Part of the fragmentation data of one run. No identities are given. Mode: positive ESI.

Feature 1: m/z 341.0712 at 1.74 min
MZ:137.083 rel:3967
MZ:149.127 rel:6533
MZ:210.147 rel:4187
MZ:211.027 rel:3545
MZ:226.904 rel:5239
MZ:229.050 rel:6182
MZ:241.100 rel:6709
MZ:250.022 rel:3525
MZ:265.187 rel:5835
MZ:278.155 rel:8599
MZ:279.016 rel:8208
MZ:279.194 rel:3882
MZ:282.023 rel:3733
MZ:312.124 rel:4905
MZ:320.962 rel:4172
MZ:322.100 rel:6812
MZ:323.068 rel:10000
MZ:335.022 rel:5283

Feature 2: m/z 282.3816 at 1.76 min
MZ:111.078 rel:2502
MZ:121.067 rel:1718
MZ:135.165 rel:1664
MZ:137.022 rel:1270
MZ:163.118 rel:1476
MZ:178.061 rel:1552
MZ:191.142 rel:1199
MZ:199.126 rel:1412
MZ:205.119 rel:1250
MZ:225.053 rel:1219
MZ:245.139 rel:3110
MZ:247.176 rel:10000
MZ:255.010 rel:1331
MZ:263.188 rel:6699
MZ:264.013 rel:1288
MZ:264.234 rel:1432
MZ:265.104 rel:4883
MZ:266.064 rel:1660

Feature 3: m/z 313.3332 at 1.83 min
MZ:109.129 rel:2864
MZ:123.118 rel:10000
MZ:157.178 rel:2778
MZ:171.178 rel:3933
MZ:172.074 rel:5488
MZ:203.929 rel:4663
MZ:221.959 rel:2815
MZ:227.131 rel:5566
MZ:228.116 rel:2788
MZ:255.110 rel:2771
MZ:257.120 rel:7051
MZ:276.164 rel:3030
MZ:277.091 rel:4697
MZ:285.084 rel:2856
MZ:293.058 rel:3696
MZ:295.078 rel:4106
MZ:296.121 rel:3572
MZ:297.089 rel:7065

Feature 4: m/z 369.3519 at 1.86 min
MZ:163.084 rel:3247
MZ:218.976 rel:3545
MZ:251.191 rel:3647
MZ:259.248 rel:3887
MZ:263.178 rel:2917
MZ:282.095 rel:3535
MZ:287.272 rel:3215
MZ:310.099 rel:4929
MZ:326.209 rel:2871
MZ:334.148 rel:2903
MZ:350.180 rel:4756
MZ:350.974 rel:3628
MZ:351.189 rel:5410
MZ:352.108 rel:10000
MZ:352.306 rel:3115
MZ:353.233 rel:5034
MZ:354.110 rel:4417
MZ:354.866 rel:2773

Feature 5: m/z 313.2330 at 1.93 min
MZ:109.053 rel:2847
MZ:110.959 rel:3301
MZ:159.148 rel:4165
MZ:171.030 rel:4224
MZ:174.055 rel:3682
MZ:219.250 rel:3838
MZ:239.032 rel:3132
MZ:253.012 rel:7188
MZ:257.204 rel:7778
MZ:267.142 rel:2783
MZ:271.115 rel:3479
MZ:276.961 rel:3455
MZ:277.174 rel:2695
MZ:293.290 rel:6455
MZ:295.158 rel:7500
MZ:296.058 rel:5171
MZ:296.336 rel:10000
MZ:306.960 rel:3948

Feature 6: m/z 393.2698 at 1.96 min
MZ:173.100 rel:1554
MZ:199.059 rel:2397
MZ:225.085 rel:1201
MZ:251.122 rel:1379
MZ:267.315 rel:1490
MZ:268.100 rel:10000
MZ:269.131 rel:6064
MZ:283.119 rel:1261
MZ:335.262 rel:5146
MZ:351.094 rel:1060
MZ:371.273 rel:1377
MZ:371.956 rel:2100
MZ:373.383 rel:1256
MZ:375.053 rel:1094
MZ:375.300 rel:1345
MZ:376.203 rel:2206
MZ:377.030 rel:1152
MZ:377.262 rel:1265

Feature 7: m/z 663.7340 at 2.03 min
MZ:449.252 rel:711
MZ:495.161 rel:2327
MZ:496.224 rel:598
MZ:497.090 rel:710
MZ:551.249 rel:5684
MZ:551.419 rel:891
MZ:552.242 rel:3936
MZ:552.539 rel:668
MZ:602.988 rel:605
MZ:606.899 rel:856
MZ:607.276 rel:10000
MZ:607.453 rel:3384
MZ:608.364 rel:2308
MZ:625.345 rel:676
MZ:626.751 rel:625
MZ:645.132 rel:662
MZ:646.190 rel:1085
MZ:654.397 rel:675

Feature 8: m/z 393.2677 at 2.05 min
MZ:148.935 rel:1597
MZ:199.130 rel:1719
MZ:211.053 rel:2498
MZ:251.191 rel:2712
MZ:266.173 rel:1957
MZ:267.185 rel:1622
MZ:268.091 rel:10000
MZ:269.123 rel:4053
MZ:322.183 rel:3052
MZ:333.148 rel:2544
MZ:335.176 rel:2147
MZ:352.164 rel:2498
MZ:361.243 rel:1560
MZ:371.044 rel:1807
MZ:374.686 rel:1581
MZ:375.134 rel:2402
MZ:375.681 rel:1847
MZ:376.322 rel:3423

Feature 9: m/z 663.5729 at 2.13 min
MZ:334.063 rel:1000
MZ:382.026 rel:1025
MZ:495.250 rel:4827
MZ:496.190 rel:1823
MZ:497.202 rel:778
MZ:551.218 rel:8809
MZ:551.364 rel:1482
MZ:552.285 rel:2905
MZ:553.328 rel:873
MZ:595.099 rel:723
MZ:607.228 rel:10000
MZ:607.473 rel:3782
MZ:608.272 rel:1951
MZ:608.986 rel:903
MZ:611.211 rel:1196
MZ:615.835 rel:817
MZ:643.599 rel:968
MZ:644.241 rel:788

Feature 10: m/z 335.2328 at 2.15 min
MZ:173.972 rel:6333
MZ:204.148 rel:6597
MZ:215.897 rel:4233
MZ:235.951 rel:3533
MZ:238.009 rel:10000
MZ:239.147 rel:5981
MZ:270.891 rel:7188
MZ:275.182 rel:5718
MZ:278.045 rel:5044
MZ:292.133 rel:3748
MZ:294.070 rel:8838
MZ:298.034 rel:5527
MZ:305.147 rel:3882
MZ:306.272 rel:3955
MZ:316.124 rel:3684
MZ:317.056 rel:9526
MZ:317.211 rel:3545
MZ:318.030 rel:5952

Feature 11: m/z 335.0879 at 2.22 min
MZ:151.073 rel:5337
MZ:184.010 rel:4722
MZ:198.983 rel:5503
MZ:210.072 rel:5352
MZ:238.058 rel:10000
MZ:255.953 rel:5093
MZ:274.034 rel:7563
MZ:275.178 rel:8081
MZ:278.024 rel:8398
MZ:282.866 rel:5864
MZ:286.039 rel:7549
MZ:292.022 rel:5156
MZ:299.022 rel:5029
MZ:304.898 rel:4570
MZ:313.994 rel:6226
MZ:315.359 rel:5020
MZ:316.068 rel:5630
MZ:328.101 rel:4956

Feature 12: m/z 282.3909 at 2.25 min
MZ:123.116 rel:1460
MZ:133.108 rel:2455
MZ:135.114 rel:2969
MZ:151.067 rel:1501
MZ:153.173 rel:1057
MZ:177.151 rel:1003
MZ:181.197 rel:1281
MZ:208.017 rel:1375
MZ:213.165 rel:1022
MZ:226.144 rel:1051
MZ:241.003 rel:2396
MZ:245.139 rel:3145
MZ:247.189 rel:10000
MZ:253.792 rel:1143
MZ:259.855 rel:1262
MZ:263.233 rel:1716
MZ:264.079 rel:3054
MZ:265.181 rel:6606

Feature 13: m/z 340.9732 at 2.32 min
MZ:109.109 rel:5044
MZ:145.072 rel:4397
MZ:164.871 rel:4558
MZ:238.962 rel:10000
MZ:247.242 rel:4797
MZ:261.154 rel:4529
MZ:265.223 rel:7896
MZ:268.115 rel:4985
MZ:283.209 rel:4695
MZ:295.991 rel:8018
MZ:304.055 rel:4370
MZ:311.127 rel:5918
MZ:319.979 rel:5322
MZ:321.870 rel:7593
MZ:322.264 rel:4800
MZ:323.048 rel:8579
MZ:324.211 rel:4299
MZ:338.964 rel:4636

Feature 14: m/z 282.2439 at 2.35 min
MZ:125.131 rel:2034
MZ:127.003 rel:1606
MZ:135.108 rel:4109
MZ:149.129 rel:1459
MZ:156.146 rel:1232
MZ:160.959 rel:1387
MZ:165.127 rel:1914
MZ:171.078 rel:1299
MZ:177.108 rel:2340
MZ:188.090 rel:1227
MZ:200.895 rel:1875
MZ:212.263 rel:1392
MZ:245.143 rel:1970
MZ:247.244 rel:10000
MZ:262.089 rel:1242
MZ:263.193 rel:6187
MZ:265.110 rel:3552
MZ:265.310 rel:1714

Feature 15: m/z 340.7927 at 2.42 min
MZ:123.108 rel:7192
MZ:135.105 rel:5024
MZ:159.147 rel:3152
MZ:229.147 rel:3279
MZ:245.063 rel:3833
MZ:247.194 rel:3860
MZ:265.212 rel:8726
MZ:267.240 rel:3201
MZ:269.115 rel:3870
MZ:279.069 rel:4797
MZ:282.163 rel:6284
MZ:321.104 rel:10000
MZ:322.007 rel:3838
MZ:322.204 rel:4150
MZ:323.240 rel:3552
MZ:324.050 rel:6187
MZ:325.119 rel:8652
MZ:325.776 rel:3032

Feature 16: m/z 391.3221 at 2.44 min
MZ:148.981 rel:10000
MZ:167.097 rel:2561
MZ:172.961 rel:2517
MZ:195.023 rel:4290
MZ:265.147 rel:3330
MZ:267.172 rel:5566
MZ:268.122 rel:9434
MZ:269.224 rel:4114
MZ:278.855 rel:6450
MZ:279.202 rel:3030
MZ:291.147 rel:2173
MZ:296.959 rel:3564
MZ:323.116 rel:2334
MZ:349.116 rel:3137
MZ:369.018 rel:2771
MZ:372.066 rel:2499
MZ:387.909 rel:2607
MZ:388.367 rel:2446

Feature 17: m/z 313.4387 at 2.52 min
MZ:100.928 rel:2922
MZ:103.116 rel:3044
MZ:109.097 rel:3091
MZ:110.990 rel:3203
MZ:117.084 rel:3506
MZ:135.115 rel:2864
MZ:137.110 rel:3442
MZ:219.022 rel:4316
MZ:251.053 rel:3362
MZ:251.991 rel:5088
MZ:257.161 rel:6187
MZ:264.928 rel:4170
MZ:267.133 rel:5532
MZ:277.125 rel:4421
MZ:289.241 rel:3911
MZ:293.984 rel:4272
MZ:295.226 rel:10000
MZ:297.070 rel:6299

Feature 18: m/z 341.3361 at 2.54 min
MZ:109.123 rel:2489
MZ:191.079 rel:3545
MZ:208.147 rel:1998
MZ:226.959 rel:2318
MZ:240.951 rel:2412
MZ:247.101 rel:2328
MZ:265.178 rel:1847
MZ:266.272 rel:2321
MZ:277.147 rel:2925
MZ:285.022 rel:1952
MZ:293.961 rel:3230
MZ:300.806 rel:2145
MZ:304.276 rel:2169
MZ:313.232 rel:2646
MZ:322.195 rel:10000
MZ:324.272 rel:2290
MZ:324.991 rel:2834
MZ:337.120 rel:5889

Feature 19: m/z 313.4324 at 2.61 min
MZ:131.147 rel:3367
MZ:133.092 rel:4336
MZ:155.053 rel:5850
MZ:195.147 rel:4058
MZ:201.116 rel:3271
MZ:214.135 rel:4248
MZ:214.928 rel:3623
MZ:219.053 rel:5181
MZ:257.124 rel:3787
MZ:267.074 rel:3313
MZ:271.094 rel:6079
MZ:278.081 rel:3772
MZ:294.163 rel:5806
MZ:295.258 rel:10000
MZ:295.931 rel:7607
MZ:296.338 rel:4932
MZ:297.133 rel:4106
MZ:308.719 rel:4380

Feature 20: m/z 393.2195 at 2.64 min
MZ:148.956 rel:2225
MZ:171.069 rel:1566
MZ:241.105 rel:1465
MZ:267.182 rel:1412
MZ:268.127 rel:10000
MZ:269.134 rel:4478
MZ:335.217 rel:1908
MZ:348.148 rel:1709
MZ:348.953 rel:1552
MZ:349.214 rel:1423
MZ:352.069 rel:2830
MZ:359.794 rel:1792
MZ:363.447 rel:1451
MZ:371.119 rel:1454
MZ:375.316 rel:2332
MZ:376.346 rel:2177
MZ:377.167 rel:2769
MZ:380.366 rel:1434

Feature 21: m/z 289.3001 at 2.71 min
MZ:134.147 rel:539
MZ:164.928 rel:1154
MZ:196.928 rel:570
MZ:201.084 rel:567
MZ:211.013 rel:10000
MZ:214.866 rel:1076
MZ:225.029 rel:981
MZ:227.048 rel:1755
MZ:234.962 rel:692
MZ:241.063 rel:2281
MZ:243.884 rel:661
MZ:245.018 rel:847
MZ:252.967 rel:2000
MZ:261.184 rel:854
MZ:271.030 rel:6553
MZ:271.138 rel:1555
MZ:271.310 rel:751
MZ:272.741 rel:942

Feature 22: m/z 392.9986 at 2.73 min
MZ:148.971 rel:6479
MZ:199.038 rel:2437
MZ:249.806 rel:2325
MZ:251.176 rel:2150
MZ:266.087 rel:2480
MZ:267.149 rel:7563
MZ:268.073 rel:10000
MZ:268.231 rel:2686
MZ:269.145 rel:6226
MZ:276.959 rel:1381
MZ:278.965 rel:4197
MZ:279.149 rel:2157
MZ:319.177 rel:1595
MZ:335.333 rel:3181
MZ:349.355 rel:1689
MZ:374.190 rel:1969
MZ:376.175 rel:3164
MZ:377.205 rel:1599

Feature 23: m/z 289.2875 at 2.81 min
MZ:125.116 rel:1137
MZ:182.084 rel:848
MZ:188.022 rel:1273
MZ:204.138 rel:1017
MZ:210.990 rel:5693
MZ:211.189 rel:1310
MZ:220.022 rel:1273
MZ:223.060 rel:883
MZ:225.008 rel:2422
MZ:241.027 rel:3000
MZ:253.043 rel:1869
MZ:268.258 rel:984
MZ:268.836 rel:876
MZ:269.059 rel:836
MZ:270.041 rel:2324
MZ:270.983 rel:10000
MZ:271.166 rel:1132
MZ:286.772 rel:1061

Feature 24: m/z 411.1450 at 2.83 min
MZ:134.178 rel:4858
MZ:146.991 rel:4236
MZ:296.159 rel:3455
MZ:308.272 rel:5781
MZ:334.996 rel:5405
MZ:371.076 rel:5918
MZ:375.165 rel:4907
MZ:376.959 rel:4370
MZ:383.157 rel:3838
MZ:386.988 rel:5044
MZ:387.893 rel:6343
MZ:388.356 rel:6108
MZ:389.298 rel:9165
MZ:389.762 rel:6138
MZ:391.045 rel:3525
MZ:392.162 rel:10000
MZ:393.114 rel:7769
MZ:394.153 rel:8975

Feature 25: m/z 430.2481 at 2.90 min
MZ:253.149 rel:2830
MZ:310.087 rel:10000
MZ:334.054 rel:6685
MZ:337.086 rel:3130
MZ:340.084 rel:3032
MZ:341.241 rel:2817
MZ:349.931 rel:2966
MZ:351.772 rel:3225
MZ:370.013 rel:4507
MZ:372.073 rel:4307
MZ:384.125 rel:5698
MZ:401.371 rel:3323
MZ:402.098 rel:3311
MZ:402.864 rel:5220
MZ:407.493 rel:3335
MZ:408.223 rel:3662
MZ:410.991 rel:3855
MZ:413.192 rel:7485

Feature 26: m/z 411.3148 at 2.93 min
MZ:120.991 rel:4988
MZ:231.147 rel:4834
MZ:260.080 rel:4246
MZ:267.055 rel:5063
MZ:287.153 rel:3877
MZ:288.897 rel:3936
MZ:301.077 rel:8931
MZ:303.113 rel:4143
MZ:313.283 rel:3867
MZ:345.781 rel:4373
MZ:370.077 rel:5161
MZ:374.775 rel:4082
MZ:387.689 rel:6919
MZ:388.680 rel:8081
MZ:391.776 rel:5771
MZ:392.337 rel:6514
MZ:393.066 rel:9434
MZ:394.189 rel:10000

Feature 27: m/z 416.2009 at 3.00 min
MZ:154.016 rel:941
MZ:172.081 rel:1442
MZ:205.022 rel:727
MZ:228.049 rel:3486
MZ:245.103 rel:10000
MZ:246.148 rel:930
MZ:253.101 rel:1002
MZ:261.112 rel:586
MZ:272.084 rel:825
MZ:305.928 rel:669
MZ:343.363 rel:702
MZ:358.303 rel:647
MZ:370.928 rel:613
MZ:396.320 rel:887
MZ:397.206 rel:5244
MZ:399.167 rel:591
MZ:400.042 rel:875
MZ:406.991 rel:602

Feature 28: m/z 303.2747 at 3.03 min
MZ:244.196 rel:488
MZ:280.725 rel:1276
MZ:280.928 rel:507
MZ:282.963 rel:426
MZ:284.011 rel:2986
MZ:284.200 rel:755
MZ:285.067 rel:10000
MZ:286.016 rel:830

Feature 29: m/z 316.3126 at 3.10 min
MZ:102.088 rel:10000
MZ:111.102 rel:1242
MZ:123.127 rel:1620
MZ:169.115 rel:1345
MZ:184.234 rel:1553
MZ:227.099 rel:2015
MZ:250.898 rel:1162
MZ:255.041 rel:1738
MZ:271.181 rel:1177
MZ:281.022 rel:1843
MZ:286.116 rel:1404
MZ:288.006 rel:1860
MZ:296.263 rel:1333
MZ:297.109 rel:2427
MZ:297.947 rel:1594
MZ:299.021 rel:2037
MZ:299.374 rel:1498
MZ:302.087 rel:1292

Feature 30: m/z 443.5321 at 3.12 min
MZ:310.103 rel:10000
MZ:317.020 rel:5220
MZ:327.991 rel:2754
MZ:331.209 rel:4968
MZ:383.032 rel:4297
MZ:385.209 rel:2725
MZ:398.204 rel:3113
MZ:401.987 rel:3586
MZ:409.105 rel:8350
MZ:413.803 rel:3379
MZ:414.134 rel:4199
MZ:415.492 rel:2749
MZ:416.846 rel:3909
MZ:422.088 rel:4124
MZ:422.248 rel:3184
MZ:426.165 rel:3748
MZ:428.928 rel:4463
MZ:441.661 rel:5723

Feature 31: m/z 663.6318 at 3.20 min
MZ:334.104 rel:999
MZ:457.022 rel:849
MZ:466.178 rel:1011
MZ:495.187 rel:4531
MZ:551.291 rel:10000
MZ:551.963 rel:1093
MZ:552.245 rel:3384
MZ:602.716 rel:1196
MZ:604.115 rel:869
MZ:606.062 rel:1238
MZ:606.958 rel:867
MZ:607.277 rel:7402
MZ:607.450 rel:901
MZ:608.298 rel:1345
MZ:608.564 rel:1368
MZ:613.556 rel:1550
MZ:643.794 rel:1151
MZ:654.022 rel:941

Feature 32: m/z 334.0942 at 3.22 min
MZ:197.985 rel:2131
MZ:202.022 rel:3350
MZ:204.183 rel:1978
MZ:230.147 rel:1550
MZ:239.105 rel:1443
MZ:285.272 rel:3718
MZ:286.025 rel:1898
MZ:289.054 rel:2064
MZ:289.803 rel:1930
MZ:296.084 rel:1707
MZ:299.116 rel:1644
MZ:303.048 rel:3552
MZ:314.080 rel:10000
MZ:314.281 rel:3711
MZ:315.142 rel:4407
MZ:315.927 rel:2161
MZ:317.224 rel:2313
MZ:320.209 rel:1968

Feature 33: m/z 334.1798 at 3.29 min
MZ:142.011 rel:1653
MZ:160.984 rel:1313
MZ:225.053 rel:1671
MZ:261.040 rel:2159
MZ:273.997 rel:2253
MZ:278.127 rel:1992
MZ:283.161 rel:1464
MZ:285.117 rel:1495
MZ:288.083 rel:1683
MZ:289.138 rel:1259
MZ:306.866 rel:1379
MZ:308.012 rel:1495
MZ:311.961 rel:3479
MZ:314.227 rel:10000
MZ:315.151 rel:2391
MZ:316.001 rel:2430
MZ:320.272 rel:1388
MZ:328.075 rel:1897

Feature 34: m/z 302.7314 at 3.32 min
MZ:279.153 rel:422
MZ:283.041 rel:10000
MZ:283.988 rel:1641
MZ:284.185 rel:817
MZ:285.043 rel:6909
MZ:285.304 rel:434

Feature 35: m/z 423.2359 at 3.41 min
MZ:257.209 rel:4277
MZ:291.773 rel:4529
MZ:305.116 rel:4719
MZ:330.085 rel:3442
MZ:334.051 rel:3958
MZ:354.085 rel:3872
MZ:354.745 rel:3474
MZ:361.954 rel:4731
MZ:379.119 rel:6318
MZ:380.133 rel:6069
MZ:381.149 rel:4470
MZ:383.105 rel:4211
MZ:388.174 rel:3672
MZ:400.835 rel:3445
MZ:402.991 rel:3838
MZ:404.188 rel:10000
MZ:405.224 rel:5195
MZ:407.141 rel:5972

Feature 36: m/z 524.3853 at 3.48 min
MZ:195.078 rel:476
MZ:217.034 rel:1017
MZ:217.996 rel:406
MZ:314.102 rel:10000
MZ:315.127 rel:1478
MZ:506.109 rel:500

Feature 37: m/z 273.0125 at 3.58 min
MZ:133.143 rel:2881
MZ:144.139 rel:5571
MZ:159.031 rel:2385
MZ:177.053 rel:3904
MZ:185.209 rel:3037
MZ:211.928 rel:5049
MZ:226.220 rel:2795
MZ:227.066 rel:3748
MZ:231.027 rel:2458
MZ:237.053 rel:3499
MZ:245.107 rel:3503
MZ:253.811 rel:6870
MZ:254.076 rel:5449
MZ:255.092 rel:10000
MZ:255.999 rel:6558
MZ:256.990 rel:2400
MZ:261.178 rel:4136
MZ:270.741 rel:2776

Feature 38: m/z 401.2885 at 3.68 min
MZ:133.047 rel:8101
MZ:145.024 rel:4023
MZ:171.124 rel:2595
MZ:176.974 rel:2118
MZ:189.010 rel:4211
MZ:215.029 rel:2347
MZ:297.198 rel:3323
MZ:297.866 rel:2000
MZ:313.091 rel:6963
MZ:357.148 rel:1974
MZ:358.215 rel:2700
MZ:367.079 rel:2130
MZ:368.084 rel:2054
MZ:371.022 rel:2418
MZ:382.138 rel:3687
MZ:383.128 rel:10000
MZ:384.021 rel:2715
MZ:385.140 rel:5215

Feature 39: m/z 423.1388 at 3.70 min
MZ:183.022 rel:3569
MZ:221.111 rel:6792
MZ:307.053 rel:3679
MZ:314.244 rel:5151
MZ:332.133 rel:4690
MZ:374.965 rel:3596
MZ:379.156 rel:3982
MZ:380.053 rel:3809
MZ:380.772 rel:8188
MZ:382.192 rel:7095
MZ:387.206 rel:4817
MZ:395.965 rel:4177
MZ:403.265 rel:5762
MZ:403.893 rel:5405
MZ:404.271 rel:3628
MZ:405.050 rel:10000
MZ:406.057 rel:9678
MZ:407.015 rel:5220

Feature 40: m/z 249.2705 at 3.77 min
MZ:129.026 rel:991
MZ:131.093 rel:4399
MZ:143.116 rel:1038
MZ:157.047 rel:4102
MZ:159.048 rel:7998
MZ:161.070 rel:3318
MZ:171.043 rel:1658
MZ:173.049 rel:942
MZ:184.991 rel:824
MZ:187.062 rel:10000
MZ:188.976 rel:6929
MZ:190.035 rel:1582
MZ:198.957 rel:1238
MZ:204.038 rel:2417
MZ:215.984 rel:2004
MZ:221.097 rel:3845
MZ:231.023 rel:6538
MZ:231.168 rel:1960

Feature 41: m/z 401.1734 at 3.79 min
MZ:132.976 rel:5747
MZ:134.029 rel:3401
MZ:177.043 rel:5884
MZ:251.090 rel:4785
MZ:295.138 rel:4995
MZ:310.121 rel:3315
MZ:313.116 rel:4265
MZ:338.096 rel:4612
MZ:339.089 rel:3110
MZ:357.163 rel:7876
MZ:358.072 rel:3855
MZ:363.949 rel:3989
MZ:376.719 rel:5562
MZ:381.204 rel:5400
MZ:383.093 rel:10000
MZ:383.220 rel:3936
MZ:384.169 rel:3606
MZ:385.115 rel:3359

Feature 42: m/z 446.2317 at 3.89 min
MZ:133.079 rel:7598
MZ:145.064 rel:4802
MZ:171.095 rel:2888
MZ:177.122 rel:4648
MZ:189.044 rel:3728
MZ:207.021 rel:3118
MZ:215.055 rel:4712
MZ:221.018 rel:3071
MZ:239.107 rel:3831
MZ:251.103 rel:6924
MZ:339.163 rel:4644
MZ:357.070 rel:6748
MZ:401.237 rel:7002
MZ:402.257 rel:4258
MZ:427.213 rel:7720
MZ:428.171 rel:10000
MZ:429.092 rel:5713
MZ:444.211 rel:6592

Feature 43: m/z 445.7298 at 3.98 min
MZ:133.087 rel:10000
MZ:145.046 rel:4343
MZ:177.086 rel:4048
MZ:189.015 rel:3950
MZ:215.101 rel:3943
MZ:219.066 rel:2258
MZ:221.022 rel:2661
MZ:239.117 rel:4731
MZ:251.019 rel:2507
MZ:357.167 rel:2878
MZ:358.227 rel:2139
MZ:384.248 rel:3130
MZ:400.105 rel:3708
MZ:401.231 rel:6987
MZ:414.265 rel:4045
MZ:427.180 rel:5000
MZ:428.287 rel:8511
MZ:444.209 rel:2133

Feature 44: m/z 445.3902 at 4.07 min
MZ:133.100 rel:2817
MZ:177.089 rel:3210
MZ:195.081 rel:1838
MZ:215.101 rel:1759
MZ:276.143 rel:3801
MZ:277.257 rel:2954
MZ:304.125 rel:2172
MZ:366.150 rel:1710
MZ:398.307 rel:3269
MZ:400.256 rel:2849
MZ:401.247 rel:1852
MZ:414.259 rel:2454
MZ:426.251 rel:10000
MZ:426.990 rel:2944
MZ:427.246 rel:6035
MZ:428.060 rel:5234
MZ:428.332 rel:5732
MZ:429.154 rel:3994

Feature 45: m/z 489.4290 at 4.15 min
MZ:145.045 rel:4932
MZ:177.070 rel:8794
MZ:189.061 rel:4194
MZ:215.076 rel:5654
MZ:221.084 rel:3330
MZ:239.077 rel:7124
MZ:283.127 rel:5991
MZ:295.078 rel:4373
MZ:296.160 rel:2786
MZ:327.092 rel:2915
MZ:383.143 rel:3882
MZ:401.208 rel:4854
MZ:444.109 rel:2988
MZ:445.152 rel:10000
MZ:453.956 rel:2532
MZ:471.210 rel:4397
MZ:472.206 rel:2661
MZ:473.104 rel:3005

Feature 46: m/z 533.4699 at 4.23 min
MZ:177.027 rel:4468
MZ:189.107 rel:3618
MZ:195.011 rel:1538
MZ:215.024 rel:4204
MZ:221.103 rel:2435
MZ:233.056 rel:1512
MZ:239.094 rel:3186
MZ:251.074 rel:3723
MZ:295.074 rel:3230
MZ:339.138 rel:3347
MZ:357.188 rel:2168
MZ:383.177 rel:3115
MZ:401.202 rel:1829
MZ:427.234 rel:3125
MZ:445.199 rel:10000
MZ:471.183 rel:1436
MZ:489.220 rel:4409
MZ:515.137 rel:1897

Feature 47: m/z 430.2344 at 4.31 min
MZ:143.022 rel:1832
MZ:179.029 rel:1844
MZ:183.071 rel:2078
MZ:191.110 rel:1770
MZ:193.055 rel:2008
MZ:206.139 rel:2330
MZ:207.122 rel:2042
MZ:219.070 rel:1764
MZ:234.149 rel:7715
MZ:267.137 rel:6519
MZ:268.132 rel:2104
MZ:378.221 rel:1818
MZ:394.251 rel:2974
MZ:398.292 rel:10000
MZ:410.252 rel:2418
MZ:411.138 rel:2922
MZ:412.219 rel:6631
MZ:428.293 rel:7373

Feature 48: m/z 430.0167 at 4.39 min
MZ:157.138 rel:681
MZ:206.065 rel:682
MZ:234.169 rel:559
MZ:276.203 rel:559
MZ:277.212 rel:841
MZ:288.109 rel:832
MZ:336.146 rel:735
MZ:367.174 rel:621
MZ:369.991 rel:846
MZ:372.181 rel:729
MZ:396.287 rel:983
MZ:398.171 rel:646
MZ:406.179 rel:584
MZ:409.241 rel:726
MZ:410.219 rel:2632
MZ:411.314 rel:1595
MZ:412.287 rel:1259
MZ:428.228 rel:10000

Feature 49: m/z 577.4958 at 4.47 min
MZ:183.079 rel:508
MZ:211.078 rel:1737
MZ:251.102 rel:2067
MZ:283.154 rel:836
MZ:295.159 rel:453
MZ:326.170 rel:2751
MZ:327.162 rel:507
MZ:339.192 rel:434
MZ:396.317 rel:796
MZ:397.335 rel:541
MZ:414.296 rel:10000
MZ:415.302 rel:4460
MZ:416.338 rel:757
MZ:461.279 rel:2510
MZ:462.307 rel:1013
MZ:489.220 rel:1003
MZ:516.148 rel:413
MZ:533.133 rel:632

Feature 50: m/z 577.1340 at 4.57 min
MZ:178.155 rel:502
MZ:183.133 rel:1763
MZ:211.105 rel:3171
MZ:223.066 rel:635
MZ:251.093 rel:5156
MZ:252.061 rel:477
MZ:326.169 rel:9077
MZ:327.177 rel:1676
MZ:392.217 rel:658
MZ:396.277 rel:416
MZ:414.354 rel:7290
MZ:415.198 rel:1576
MZ:439.313 rel:655
MZ:461.194 rel:10000
MZ:462.252 rel:3088
MZ:558.264 rel:602
MZ:559.289 rel:511
MZ:561.253 rel:567

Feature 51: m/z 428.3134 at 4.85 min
MZ:173.083 rel:664
MZ:193.003 rel:897
MZ:207.122 rel:730
MZ:211.137 rel:676
MZ:239.102 rel:663
MZ:249.147 rel:696
MZ:267.087 rel:1433
MZ:268.100 rel:720
MZ:382.289 rel:2238
MZ:383.239 rel:1783
MZ:397.275 rel:2135
MZ:398.290 rel:2612
MZ:409.309 rel:3171
MZ:410.281 rel:4844
MZ:411.239 rel:2690
MZ:412.214 rel:1516
MZ:413.258 rel:1918
MZ:426.236 rel:10000

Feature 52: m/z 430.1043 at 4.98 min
MZ:126.170 rel:1307
MZ:145.075 rel:931
MZ:155.051 rel:588
MZ:162.151 rel:579
MZ:197.143 rel:739
MZ:213.087 rel:563
MZ:221.269 rel:829
MZ:331.163 rel:754
MZ:370.225 rel:581
MZ:384.306 rel:820
MZ:402.185 rel:745
MZ:410.277 rel:1102
MZ:411.288 rel:1000
MZ:412.274 rel:10000
MZ:413.268 rel:2566
MZ:421.183 rel:1718
MZ:421.652 rel:980
MZ:428.284 rel:3777

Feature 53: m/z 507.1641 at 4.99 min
MZ:265.000 rel:10000
MZ:265.967 rel:1577
MZ:488.106 rel:498
MZ:489.181 rel:1611

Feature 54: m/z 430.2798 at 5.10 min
MZ:410.258 rel:2576
MZ:411.274 rel:1206
MZ:412.295 rel:1364
MZ:413.325 rel:836
MZ:414.250 rel:620
MZ:428.285 rel:10000

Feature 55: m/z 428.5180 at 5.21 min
MZ:161.042 rel:542
MZ:162.178 rel:438
MZ:164.153 rel:449
MZ:169.124 rel:572
MZ:185.093 rel:529
MZ:249.228 rel:667
MZ:250.084 rel:614
MZ:392.200 rel:857
MZ:396.365 rel:475
MZ:398.268 rel:587
MZ:408.304 rel:517
MZ:409.223 rel:627
MZ:410.244 rel:10000
MZ:411.225 rel:2250
MZ:412.248 rel:2383
MZ:413.215 rel:2812
MZ:414.249 rel:526
MZ:426.278 rel:3538

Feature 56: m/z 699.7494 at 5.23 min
MZ:428.192 rel:861
MZ:454.170 rel:782
MZ:588.034 rel:660
MZ:622.829 rel:486
MZ:630.898 rel:462
MZ:634.857 rel:461
MZ:652.610 rel:500
MZ:663.818 rel:593
MZ:668.572 rel:463
MZ:672.460 rel:531
MZ:679.144 rel:604
MZ:679.829 rel:8901
MZ:680.190 rel:582
MZ:680.834 rel:2222
MZ:681.079 rel:766
MZ:681.822 rel:10000
MZ:682.815 rel:3137
MZ:691.902 rel:550

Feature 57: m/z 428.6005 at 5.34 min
MZ:356.201 rel:433
MZ:370.143 rel:407
MZ:382.271 rel:1293
MZ:382.473 rel:725
MZ:383.261 rel:764
MZ:384.232 rel:1087
MZ:398.300 rel:428
MZ:400.347 rel:1875
MZ:401.323 rel:925
MZ:409.223 rel:808
MZ:410.247 rel:10000
MZ:411.264 rel:4568
MZ:412.293 rel:3782
MZ:413.308 rel:684
MZ:415.022 rel:482

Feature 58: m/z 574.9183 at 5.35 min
MZ:380.274 rel:911
MZ:394.315 rel:1217
MZ:395.317 rel:424
MZ:396.248 rel:535
MZ:412.295 rel:10000
MZ:413.274 rel:2397
MZ:414.324 rel:3481
MZ:415.300 rel:779
MZ:558.289 rel:1207

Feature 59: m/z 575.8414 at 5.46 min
MZ:396.303 rel:687
MZ:397.391 rel:457
MZ:398.302 rel:668
MZ:412.239 rel:1223
MZ:413.311 rel:517
MZ:414.278 rel:10000
MZ:415.330 rel:1998
MZ:555.118 rel:600
MZ:574.305 rel:1669

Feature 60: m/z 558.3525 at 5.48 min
MZ:230.067 rel:720
MZ:263.113 rel:504
MZ:360.147 rel:10000
MZ:361.135 rel:1677
MZ:396.294 rel:3909
MZ:397.318 rel:1407
MZ:398.303 rel:572
MZ:454.197 rel:501
MZ:455.361 rel:714
MZ:456.306 rel:7603
MZ:457.305 rel:2612
MZ:512.229 rel:535
MZ:522.583 rel:724
MZ:535.397 rel:578
MZ:538.307 rel:626
MZ:539.978 rel:828
MZ:545.444 rel:518
MZ:547.664 rel:750

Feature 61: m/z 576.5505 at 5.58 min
MZ:378.318 rel:6919
MZ:379.299 rel:1456
MZ:380.362 rel:894
MZ:396.322 rel:2505
MZ:397.279 rel:614
MZ:398.306 rel:555
MZ:414.322 rel:10000
MZ:415.340 rel:2644
MZ:416.337 rel:3127
MZ:557.212 rel:400
MZ:558.324 rel:5513
MZ:559.324 rel:2089

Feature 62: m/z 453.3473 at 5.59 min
MZ:280.080 rel:500
MZ:286.124 rel:425
MZ:318.109 rel:1783
MZ:362.136 rel:660
MZ:412.176 rel:1215
MZ:412.666 rel:586
MZ:413.169 rel:537
MZ:444.178 rel:10000
MZ:445.139 rel:2700

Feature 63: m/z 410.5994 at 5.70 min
MZ:181.066 rel:1385
MZ:185.049 rel:803
MZ:195.146 rel:994
MZ:215.083 rel:979
MZ:225.015 rel:1050
MZ:227.158 rel:961
MZ:228.098 rel:1989
MZ:237.110 rel:824
MZ:261.022 rel:919
MZ:267.201 rel:799
MZ:380.165 rel:1050
MZ:381.201 rel:1357
MZ:391.115 rel:940
MZ:392.276 rel:10000
MZ:393.193 rel:2194
MZ:394.234 rel:2842
MZ:395.197 rel:3494
MZ:396.171 rel:1108

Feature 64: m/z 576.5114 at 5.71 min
MZ:414.278 rel:1321
MZ:558.321 rel:10000
MZ:559.334 rel:3635
MZ:560.299 rel:933

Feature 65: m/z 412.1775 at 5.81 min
MZ:168.084 rel:733
MZ:171.090 rel:676
MZ:197.130 rel:695
MZ:215.178 rel:712
MZ:223.022 rel:1920
MZ:227.148 rel:1655
MZ:247.178 rel:803
MZ:250.203 rel:1238
MZ:251.177 rel:911
MZ:302.073 rel:806
MZ:350.241 rel:823
MZ:368.238 rel:1340
MZ:394.299 rel:10000
MZ:395.371 rel:2106
MZ:396.196 rel:883
MZ:397.323 rel:4316
MZ:398.246 rel:2507
MZ:410.279 rel:3511

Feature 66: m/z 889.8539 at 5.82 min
MZ:383.200 rel:9087
MZ:384.168 rel:1285
MZ:627.254 rel:10000
MZ:628.220 rel:2549
MZ:661.233 rel:1243
MZ:871.349 rel:512

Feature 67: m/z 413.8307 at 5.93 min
MZ:147.078 rel:2018
MZ:148.022 rel:1941
MZ:156.970 rel:2386
MZ:161.084 rel:1512
MZ:171.132 rel:1221
MZ:173.094 rel:3987
MZ:181.178 rel:2603
MZ:185.120 rel:1814
MZ:189.147 rel:2220
MZ:194.945 rel:1121
MZ:221.006 rel:1185
MZ:237.084 rel:1213
MZ:251.165 rel:2515
MZ:352.397 rel:1628
MZ:380.249 rel:3728
MZ:382.307 rel:1527
MZ:383.209 rel:1177
MZ:412.238 rel:10000

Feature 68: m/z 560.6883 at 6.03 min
MZ:366.306 rel:410
MZ:380.342 rel:1168
MZ:398.313 rel:10000
MZ:399.343 rel:2169

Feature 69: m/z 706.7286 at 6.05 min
MZ:380.255 rel:751
MZ:398.333 rel:5264
MZ:399.318 rel:1278
MZ:560.288 rel:10000
MZ:561.328 rel:4060

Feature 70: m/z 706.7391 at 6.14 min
MZ:380.350 rel:942
MZ:398.320 rel:5229
MZ:399.323 rel:1667
MZ:560.344 rel:10000
MZ:561.313 rel:3506
MZ:562.304 rel:518

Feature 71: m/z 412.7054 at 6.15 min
MZ:128.997 rel:678
MZ:133.108 rel:1241
MZ:145.125 rel:915
MZ:147.077 rel:911
MZ:157.091 rel:663
MZ:159.108 rel:903
MZ:161.144 rel:1066
MZ:166.124 rel:925
MZ:171.055 rel:937
MZ:175.085 rel:869
MZ:209.091 rel:767
MZ:267.191 rel:1981
MZ:285.122 rel:967
MZ:382.265 rel:1089
MZ:394.310 rel:1571
MZ:396.292 rel:10000
MZ:397.266 rel:3000
MZ:410.282 rel:4536

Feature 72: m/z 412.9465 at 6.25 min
MZ:119.025 rel:729
MZ:126.125 rel:677
MZ:161.093 rel:833
MZ:169.203 rel:697
MZ:195.072 rel:910
MZ:201.073 rel:712
MZ:206.146 rel:713
MZ:210.992 rel:625
MZ:267.199 rel:1090
MZ:380.115 rel:631
MZ:394.252 rel:6768
MZ:395.225 rel:2808
MZ:396.267 rel:7275
MZ:396.414 rel:733
MZ:397.202 rel:3416
MZ:398.253 rel:709
MZ:410.262 rel:10000
MZ:411.300 rel:1550

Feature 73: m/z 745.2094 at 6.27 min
MZ:229.152 rel:2435
MZ:230.112 rel:582
MZ:437.156 rel:1567
MZ:473.265 rel:1390
MZ:526.724 rel:3157
MZ:527.239 rel:2218
MZ:530.233 rel:3066
MZ:531.270 rel:1240
MZ:532.222 rel:722
MZ:550.180 rel:3818
MZ:551.194 rel:840
MZ:607.263 rel:1609
MZ:624.777 rel:2477
MZ:625.274 rel:2561
MZ:625.764 rel:1149
MZ:686.305 rel:10000
MZ:687.308 rel:3389
MZ:721.777 rel:675

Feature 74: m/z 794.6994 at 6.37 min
MZ:314.118 rel:10000
MZ:315.132 rel:1224
MZ:481.204 rel:1542
MZ:482.277 rel:478
MZ:524.235 rel:8931
MZ:525.211 rel:1207
MZ:776.339 rel:1561
MZ:777.335 rel:483

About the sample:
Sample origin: Fungi
Acquired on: amaZon X
Preparation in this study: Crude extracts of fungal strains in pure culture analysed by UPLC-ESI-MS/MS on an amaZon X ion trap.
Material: crude extract of pure fungal culture
Setting: root endosphere isolate
Method: UPLC-ESI-MS/MS, amaZon X
Dataset: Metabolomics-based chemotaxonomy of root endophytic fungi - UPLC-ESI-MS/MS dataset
